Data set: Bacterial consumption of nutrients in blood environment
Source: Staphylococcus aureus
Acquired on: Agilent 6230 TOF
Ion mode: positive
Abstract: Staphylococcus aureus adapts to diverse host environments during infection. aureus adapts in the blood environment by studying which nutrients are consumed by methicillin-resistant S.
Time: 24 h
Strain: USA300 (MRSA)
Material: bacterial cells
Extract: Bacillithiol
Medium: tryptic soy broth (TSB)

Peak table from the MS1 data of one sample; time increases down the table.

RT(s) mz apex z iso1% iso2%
725 406.336 1.9e4 1 27 -
725 77.008 1.7e4 - - -
725 142.565 1.6e4 - - -
725 171.587 1.5e4 - - -
725 80.015 1.4e4 - - -
725 251.156 1.3e4 - - -
725 135.599 1.2e4 - - -
725 268.173 1.1e4 - - -
725 269.038 1.1e4 - - -
725 129.556 9.8e3 - - -
725 230.149 9.6e3 - - -
725 209.084 9.4e3 - - -
725 289.107 8.4e3 - - -
725 213.058 8.2e3 - - -
725 747.386 7.6e3 - - -
725 203.060 7.4e3 - - -
725 331.009 7.3e3 - - -
725 711.407 7.2e3 - - -
725 167.090 7.0e3 - - -
725 167.015 7.0e3 - - -
725 125.987 6.8e3 - - -
725 349.189 6.7e3 - - -
725 113.543 5.8e3 - - -
726 223.197 5.1e4 - - -
726 100.018 2.3e4 - - -
726 168.587 1.8e4 - - -
726 116.061 1.6e4 - - -
726 156.074 1.6e4 - - -
726 87.029 1.6e4 - - -
726 185.602 1.2e4 - - -
726 71.952 1.2e4 - - -
726 102.034 9.9e3 - - -
726 224.196 9.7e3 - - -
726 158.578 9.0e3 - - -
726 100.533 7.9e3 - - -
726 106.532 7.7e3 - - -
726 300.118 7.4e3 - - -
726 217.045 7.1e3 - - -
726 172.028 6.7e3 - - -
726 141.563 6.5e3 - - -
